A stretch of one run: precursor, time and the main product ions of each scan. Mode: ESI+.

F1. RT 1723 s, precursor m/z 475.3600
mz | I(rel)
:-: | :-:
109.101 | 6
126.022 | 7
139.076 | 3
151.149 | 4
163.014 | 2
195.138 | 93
196.141 | 66
331.191 | 3
332.194 | 6
361.153 | 3
362.160 | 18
363.163 | 27
418.223 | 29
419.226 | 100
458.335 | 3

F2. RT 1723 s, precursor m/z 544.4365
mz | I(rel)
:-: | :-:
95.085 | 2
104.107 | 27
109.102 | 3
123.081 | 3
135.081 | 6
137.096 | 2
146.982 | 4
165.801 | 2
167.992 | 3
172.798 | 2
184.073 | 100
224.019 | 2
227.084 | 5
263.151 | 2
419.263 | 2
464.341 | 2
485.263 | 13
526.148 | 3
526.209 | 4
526.325 | 3

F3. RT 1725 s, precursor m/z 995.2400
mz | I(rel)
:-: | :-:
349.199 | 9
386.195 | 8
546.190 | 8
577.434 | 13
617.376 | 10
641.158 | 9
657.485 | 10
675.601 | 9
693.730 | 8
714.571 | 15
725.500 | 9
731.572 | 15
795.534 | 9
798.107 | 9
821.896 | 8
835.782 | 8
848.355 | 14
854.660 | 8
865.601 | 12
875.607 | 8
897.091 | 9
897.778 | 9
903.326 | 10
907.634 | 8
910.703 | 12
911.883 | 10
931.716 | 10
935.755 | 24
936.921 | 12
958.947 | 11
959.597 | 23
960.688 | 11
962.912 | 7
965.173 | 8
976.850 | 40
977.712 | 100

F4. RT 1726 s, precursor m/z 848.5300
mz | I(rel)
:-: | :-:
91.054 | 2
93.070 | 2
95.086 | 6
97.101 | 3
99.081 | 3
105.070 | 3
107.049 | 4
109.101 | 3
117.070 | 4
121.065 | 6
125.000 | 5
129.055 | 3
131.086 | 3
133.065 | 4
135.080 | 2
145.065 | 2
149.060 | 4
151.112 | 3
159.081 | 4
161.132 | 2
163.075 | 10
173.082 | 2
177.091 | 2
184.073 | 100
185.077 | 4
187.076 | 4
205.086 | 2
233.153 | 2
310.310 | 3
341.305 | 21
395.315 | 14
439.342 | 5
563.395 | 3

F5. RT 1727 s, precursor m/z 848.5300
mz | I(rel)
:-: | :-:
184.078 | 6
341.407 | 19
392.452 | 7
479.562 | 5
482.567 | 4
533.553 | 26
545.548 | 9
559.601 | 7
563.556 | 12
571.544 | 30
577.547 | 17
589.577 | 6
632.610 | 7
646.671 | 6
656.607 | 17
657.619 | 4
663.683 | 18
668.546 | 17
671.818 | 7
674.578 | 15
676.685 | 4
682.567 | 12
686.566 | 15
689.762 | 9
694.580 | 36
700.647 | 4
704.550 | 23
707.696 | 54
712.588 | 9
718.688 | 6
789.716 | 6
794.679 | 6
812.662 | 19
816.689 | 6
830.658 | 100
831.621 | 9

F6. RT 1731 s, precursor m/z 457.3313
mz | I(rel)
:-: | :-:
195.143 | 15
331.247 | 100
397.327 | 3
439.423 | 8
440.440 | 3

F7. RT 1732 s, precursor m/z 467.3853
mz | I(rel)
:-: | :-:
151.133 | 3
155.079 | 4
169.197 | 2
179.126 | 2
183.120 | 2
185.132 | 2
201.177 | 2
211.134 | 2
239.200 | 4
267.314 | 2
299.312 | 2
309.356 | 3
313.375 | 12
341.221 | 3
353.298 | 3
365.330 | 12
393.032 | 5
407.263 | 20
408.401 | 3
409.404 | 5
411.381 | 4
421.352 | 3
422.344 | 3
424.355 | 2
431.443 | 5
432.303 | 2
435.443 | 6
437.535 | 4
438.851 | 2
448.449 | 6
449.426 | 100
450.456 | 15
458.766 | 4

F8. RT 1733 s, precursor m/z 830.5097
mz | I(rel)
:-: | :-:
184.073 | 8
341.365 | 3
496.459 | 2
645.647 | 4
671.641 | 15
689.618 | 27
771.623 | 10
794.663 | 8
812.666 | 100

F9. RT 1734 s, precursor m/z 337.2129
mz | I(rel)
:-: | :-:
109.134 | 6
151.194 | 7
179.232 | 4
181.199 | 4
193.224 | 6
207.247 | 5
221.266 | 6
235.214 | 8
237.287 | 4
249.293 | 4
253.290 | 4
263.323 | 5
267.303 | 2
277.278 | 10
281.284 | 4
293.345 | 2
295.357 | 3
319.370 | 100

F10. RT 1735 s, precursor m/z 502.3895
mz | I(rel)
:-: | :-:
181.133 | 4
229.161 | 9
327.330 | 5
331.255 | 23
341.401 | 4
359.397 | 6
361.288 | 47
370.349 | 5
376.297 | 5
389.142 | 3
390.346 | 4
397.439 | 5
400.441 | 4
415.451 | 4
421.465 | 8
427.421 | 4
439.521 | 15
442.457 | 7
443.327 | 5
444.364 | 10
445.404 | 6
446.408 | 11
449.447 | 3
451.357 | 5
456.737 | 10
457.401 | 88
458.479 | 5
459.401 | 11
460.661 | 3
466.702 | 4
467.476 | 39
470.433 | 6
472.564 | 4
484.307 | 86
485.389 | 100
494.092 | 6

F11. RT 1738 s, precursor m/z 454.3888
mz | I(rel)
:-: | :-:
95.022 | 8
107.103 | 2
135.031 | 100
356.365 | 3
391.285 | 55
394.398 | 3
395.366 | 4
396.440 | 41
409.484 | 5
436.433 | 20
437.427 | 9

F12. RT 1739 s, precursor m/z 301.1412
mz | I(rel)
:-: | :-:
95.119 | 5
127.081 | 10
129.109 | 6
139.158 | 10
140.149 | 6
143.118 | 8
161.167 | 6
163.192 | 7
164.873 | 5
175.045 | 5
179.155 | 9
183.151 | 6
187.215 | 10
189.241 | 27
189.911 | 5
191.219 | 7
192.943 | 5
195.148 | 5
197.245 | 11
213.261 | 9
215.271 | 14
217.161 | 5
227.229 | 5
241.175 | 17
245.207 | 30
256.200 | 7
257.324 | 5
259.317 | 17
267.269 | 15
273.135 | 15
282.321 | 30
283.295 | 100
284.250 | 22
291.841 | 10

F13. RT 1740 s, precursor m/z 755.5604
mz | I(rel)
:-: | :-:
184.039 | 20
185.154 | 6
364.438 | 17
365.321 | 8
391.395 | 12
392.300 | 7
397.453 | 5
515.446 | 10
518.441 | 6
572.725 | 12
614.607 | 22
616.615 | 7
625.620 | 8
629.598 | 7
630.971 | 5
631.732 | 16
632.678 | 6
638.858 | 7
643.842 | 5
657.731 | 13
661.738 | 6
679.637 | 5
685.969 | 5
692.551 | 10
695.650 | 16
696.581 | 67
697.536 | 27
702.676 | 9
712.629 | 6
719.740 | 14
720.598 | 17
722.737 | 6
723.792 | 16
737.625 | 100
738.474 | 26
747.113 | 5

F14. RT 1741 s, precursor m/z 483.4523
mz | I(rel)
:-: | :-:
125.027 | 33
172.217 | 35
192.836 | 31
227.211 | 100
239.198 | 18
313.275 | 34
340.403 | 22
427.229 | 9
439.395 | 15
455.009 | 27
466.477 | 34
467.469 | 27

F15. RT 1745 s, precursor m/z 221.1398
mz | I(rel)
:-: | :-:
89.098 | 2
104.127 | 6
109.116 | 7
117.092 | 3
123.135 | 14
125.001 | 6
137.158 | 6
147.170 | 2
148.001 | 2
149.133 | 4
151.117 | 9
153.163 | 3
162.054 | 3
163.188 | 10
165.044 | 50
175.136 | 17
177.134 | 6
179.168 | 15
180.093 | 5
185.114 | 9
193.190 | 12
203.159 | 100

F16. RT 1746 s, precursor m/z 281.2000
mz | I(rel)
:-: | :-:
109.131 | 4
131.107 | 2
139.037 | 2
149.147 | 9
150.067 | 12
151.097 | 9
153.089 | 4
169.161 | 3
205.133 | 23
206.138 | 48
207.140 | 100
208.040 | 2
221.197 | 13
224.209 | 2
225.286 | 4
235.296 | 8
263.314 | 85
264.249 | 11

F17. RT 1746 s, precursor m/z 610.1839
mz | I(rel)
:-: | :-:
149.045 | 17
167.056 | 3
184.073 | 8
221.084 | 26
225.042 | 2
239.095 | 14
266.999 | 4
281.051 | 16
285.010 | 28
299.062 | 20
344.977 | 5
355.070 | 100
400.984 | 12
415.037 | 10
418.995 | 6
489.053 | 2

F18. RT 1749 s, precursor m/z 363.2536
mz | I(rel)
:-: | :-:
99.126 | 36
109.137 | 3
121.018 | 4
123.134 | 5
125.147 | 4
137.168 | 4
149.033 | 20
163.184 | 4
177.119 | 4
195.083 | 7
219.174 | 6
223.187 | 4
233.268 | 4
237.261 | 5
247.108 | 100
249.290 | 3
251.220 | 6
261.292 | 4
265.204 | 23
275.297 | 5
279.287 | 4
287.150 | 3
289.244 | 8
303.243 | 8
304.218 | 3
305.372 | 8
307.171 | 17
317.370 | 8
319.389 | 4
321.334 | 4
327.380 | 7
331.299 | 3
344.696 | 4
345.346 | 73
346.387 | 12
347.315 | 2

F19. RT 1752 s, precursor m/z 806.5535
mz | I(rel)
:-: | :-:
184.045 | 45
621.678 | 3
650.539 | 51
662.570 | 7
676.572 | 2
688.536 | 6
689.602 | 4
690.662 | 2
706.651 | 25
718.614 | 3
743.742 | 3
770.683 | 8
771.692 | 36
772.685 | 100
773.512 | 2
788.633 | 66
789.359 | 6

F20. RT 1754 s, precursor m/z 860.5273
mz | I(rel)
:-: | :-:
184.054 | 7
664.497 | 6
665.529 | 29
675.680 | 9
676.627 | 2
694.495 | 91
695.133 | 4
702.538 | 23
708.560 | 12
719.623 | 5
801.589 | 7
824.640 | 27
828.663 | 2
842.689 | 100

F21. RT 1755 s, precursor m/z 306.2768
mz | I(rel)
:-: | :-:
81.034 | 2
110.092 | 4
121.150 | 4
123.154 | 4
134.156 | 3
137.123 | 4
138.163 | 26
149.134 | 7
151.918 | 15
162.154 | 4
169.127 | 5
178.174 | 7
185.155 | 4
192.152 | 4
194.202 | 7
203.192 | 3
210.140 | 9
235.244 | 10
246.307 | 24
247.307 | 4
248.113 | 5
261.318 | 3
265.172 | 7
270.334 | 12
278.312 | 17
288.260 | 100
289.145 | 16
304.138 | 2

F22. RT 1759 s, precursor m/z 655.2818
mz | I(rel)
:-: | :-:
342.349 | 2
636.820 | 3
638.291 | 100

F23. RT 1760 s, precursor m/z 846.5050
mz | I(rel)
:-: | :-:
184.087 | 8
341.276 | 3
392.372 | 3
448.430 | 4
479.572 | 4
566.543 | 3
602.634 | 3
620.581 | 6
646.569 | 3
661.739 | 10
669.571 | 4
687.661 | 6
704.619 | 3
705.645 | 18
786.755 | 4
787.653 | 2
792.707 | 3
794.679 | 2
810.630 | 17
812.748 | 3
814.699 | 5
828.029 | 7
828.710 | 100
829.641 | 6

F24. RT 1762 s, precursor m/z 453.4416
mz | I(rel)
:-: | :-:
123.066 | 3
151.188 | 2
169.152 | 3
170.197 | 4
187.227 | 4
191.192 | 4
210.229 | 3
233.215 | 2
253.210 | 2
299.347 | 2
323.361 | 3
327.266 | 7
337.339 | 3
339.368 | 2
340.341 | 12
341.380 | 5
348.302 | 2
367.365 | 2
369.315 | 4
380.285 | 2
393.326 | 20
394.428 | 6
395.384 | 14
397.390 | 13
406.489 | 15
407.369 | 5
410.729 | 3
411.442 | 2
417.463 | 6
418.446 | 3
419.492 | 5
421.393 | 3
425.496 | 4
435.430 | 100
436.504 | 47
445.003 | 7

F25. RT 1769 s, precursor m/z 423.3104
mz | I(rel)
:-: | :-:
95.103 | 4
97.121 | 4
107.112 | 5
109.120 | 6
123.143 | 5
125.080 | 21
137.145 | 3
139.069 | 22
149.072 | 39
151.094 | 8
167.110 | 100
185.115 | 16
221.272 | 3
239.253 | 67
299.279 | 7
327.164 | 5
377.439 | 3
387.423 | 4
405.430 | 73
406.488 | 2

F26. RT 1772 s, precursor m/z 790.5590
mz | I(rel)
:-: | :-:
184.060 | 12
605.688 | 6
649.946 | 3
650.593 | 32
690.584 | 54
754.645 | 3
771.865 | 4
772.699 | 100

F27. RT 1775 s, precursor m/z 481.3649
mz | I(rel)
:-: | :-:
340.315 | 2
355.206 | 2
356.377 | 2
383.399 | 2
421.311 | 11
423.406 | 5
425.460 | 2
435.377 | 6
436.429 | 3
445.390 | 4
446.332 | 2
449.454 | 10
462.435 | 9
463.404 | 100
464.408 | 16

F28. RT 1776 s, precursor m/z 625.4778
mz | I(rel)
:-: | :-:
184.102 | 6
221.195 | 6
270.311 | 5
307.235 | 6
313.277 | 11
325.357 | 5
341.370 | 11
356.282 | 7
377.435 | 5
407.493 | 6
439.399 | 5
440.430 | 22
456.670 | 6
480.537 | 6
483.473 | 6
484.523 | 18
521.565 | 5
527.532 | 19
535.591 | 8
540.488 | 5
549.582 | 18
551.437 | 7
561.535 | 5
562.660 | 5
564.848 | 6
565.487 | 10
566.601 | 9
567.585 | 30
569.585 | 18
580.707 | 6
581.419 | 6
589.762 | 13
593.407 | 13
597.380 | 5
607.566 | 100
608.475 | 61

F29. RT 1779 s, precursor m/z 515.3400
mz | I(rel)
:-: | :-:
205.077 | 2
298.292 | 2
307.839 | 2
309.161 | 2
347.139 | 5
385.192 | 4
403.204 | 25
409.188 | 2
413.036 | 2
433.877 | 2
441.256 | 34
459.266 | 100
497.319 | 4

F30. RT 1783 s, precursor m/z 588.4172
mz | I(rel)
:-: | :-:
132.153 | 96
155.135 | 4
262.302 | 4
314.300 | 5
348.408 | 4
364.420 | 7
379.465 | 4
421.493 | 5
447.520 | 6
457.448 | 16
467.560 | 5
469.545 | 13
486.440 | 4
493.562 | 3
497.089 | 3
501.535 | 4
517.522 | 8
518.483 | 4
525.563 | 4
526.852 | 4
528.216 | 9
529.485 | 13
530.517 | 12
532.388 | 6
533.686 | 5
535.566 | 4
542.396 | 7
543.552 | 9
545.612 | 14
552.460 | 7
553.571 | 7
556.529 | 8
559.087 | 4
570.542 | 100
571.561 | 60
580.036 | 8

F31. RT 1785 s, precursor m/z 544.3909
mz | I(rel)
:-: | :-:
104.107 | 23
109.101 | 4
135.080 | 3
154.086 | 4
154.121 | 5
167.994 | 5
178.076 | 3
184.073 | 100
208.222 | 3
222.846 | 3
227.083 | 7
235.871 | 3
248.095 | 3
270.316 | 10
299.049 | 3
377.139 | 4
401.222 | 12
412.494 | 3
415.511 | 3
457.285 | 7
485.263 | 6

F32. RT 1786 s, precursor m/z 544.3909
mz | I(rel)
:-: | :-:
215.173 | 2
227.229 | 2
270.331 | 14
288.166 | 4
335.392 | 2
391.476 | 3
412.464 | 3
425.471 | 10
426.446 | 3
429.501 | 2
447.039 | 4
451.479 | 2
456.506 | 3
457.376 | 22
470.515 | 4
471.672 | 2
481.650 | 5
485.523 | 7
486.456 | 11
487.717 | 5
488.439 | 9
496.016 | 3
499.427 | 8
500.460 | 5
502.470 | 3
508.450 | 3
509.507 | 8
512.556 | 5
515.493 | 3
525.902 | 13
526.542 | 100
527.428 | 34
529.352 | 3

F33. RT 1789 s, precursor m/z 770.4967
mz | I(rel)
:-: | :-:
184.106 | 11
315.317 | 3
364.338 | 15
371.286 | 3
389.343 | 14
407.365 | 52
487.416 | 2
512.369 | 10
514.396 | 3
530.372 | 63
585.705 | 3
598.522 | 4
611.663 | 4
629.583 | 38
647.705 | 2
672.669 | 13
710.683 | 3
711.622 | 4
712.648 | 2
727.576 | 7
734.662 | 24
738.777 | 2
752.652 | 100
753.812 | 2

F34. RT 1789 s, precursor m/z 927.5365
mz | I(rel)
:-: | :-:
146.981 | 7
184.073 | 100
185.077 | 11
235.002 | 5
238.798 | 6
270.314 | 9
277.949 | 7
293.195 | 5
311.784 | 5
380.691 | 6
458.160 | 5
471.738 | 6
576.363 | 6
614.528 | 13
619.052 | 8
640.120 | 6
777.995 | 6
823.314 | 6

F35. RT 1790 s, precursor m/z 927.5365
mz | I(rel)
:-: | :-:
552.346 | 11
600.849 | 8
614.735 | 17
644.354 | 9
666.460 | 8
667.774 | 32
742.771 | 19
753.619 | 7
756.546 | 7
758.753 | 9
759.643 | 10
760.640 | 7
766.048 | 9
783.806 | 7
786.700 | 8
790.788 | 19
798.733 | 7
801.812 | 8
811.792 | 7
825.791 | 12
829.681 | 11
839.301 | 11
840.751 | 23
841.643 | 11
868.757 | 28
869.854 | 15
879.987 | 11
890.963 | 7
891.929 | 9
895.636 | 28
899.436 | 9
901.168 | 7
909.643 | 100
910.650 | 19
918.259 | 9
918.943 | 8

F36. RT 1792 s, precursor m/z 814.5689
mz | I(rel)
:-: | :-:
184.086 | 12
629.702 | 8
655.665 | 4
673.650 | 26
674.671 | 2
714.609 | 2
755.667 | 6
778.757 | 6
796.698 | 100
797.372 | 5

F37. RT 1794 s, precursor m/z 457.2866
mz | I(rel)
:-: | :-:
331.322 | 4
397.439 | 8
398.472 | 4
401.359 | 100
439.512 | 5

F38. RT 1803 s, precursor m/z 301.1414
mz | I(rel)
:-: | :-:
125.099 | 12
131.149 | 7
141.177 | 8
145.059 | 6
157.055 | 8
159.192 | 7
161.056 | 7
169.221 | 6
173.182 | 6
191.241 | 7
193.014 | 6
199.111 | 6
203.236 | 20
227.170 | 8
231.293 | 5
239.282 | 5
241.261 | 12
242.208 | 13
245.267 | 17
255.321 | 13
265.061 | 17
267.290 | 9
283.316 | 100
284.348 | 28
285.193 | 4
286.217 | 5

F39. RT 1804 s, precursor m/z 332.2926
mz | I(rel)
:-: | :-:
136.956 | 4
149.176 | 5
164.152 | 8
169.100 | 11
176.224 | 4
177.229 | 4
192.232 | 5
207.210 | 5
209.226 | 5
219.184 | 4
233.218 | 5
248.239 | 16
254.185 | 4
255.265 | 6
262.113 | 8
272.282 | 12
276.262 | 6
287.331 | 23
296.255 | 3
297.286 | 9
300.318 | 7
304.263 | 5
314.293 | 100
315.234 | 85
316.334 | 3

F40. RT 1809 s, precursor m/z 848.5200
mz | I(rel)
:-: | :-:
95.086 | 5
107.050 | 2
109.101 | 3
121.064 | 3
129.055 | 2
133.086 | 2
163.076 | 3
184.073 | 100
185.077 | 6
185.096 | 2
294.316 | 3
310.312 | 2
341.305 | 42
395.315 | 14
481.390 | 7
491.373 | 3
563.393 | 4
707.515 | 2
804.548 | 2

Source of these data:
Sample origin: Mus musculus; MERS coronavirus
Mass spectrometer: LTQ Orbitrap Velos
Time: day 2
Treatment: icMERS-CoV MA1 infection, 5x10^4 pfu
Material: lung
Strain: C57BL/6J-hDPP4
Dose: 5x10^4 pfu
Method: lipidomics LC-MS/MS positive mode, LTQ Orbitrap Velos, HSS T3
Project: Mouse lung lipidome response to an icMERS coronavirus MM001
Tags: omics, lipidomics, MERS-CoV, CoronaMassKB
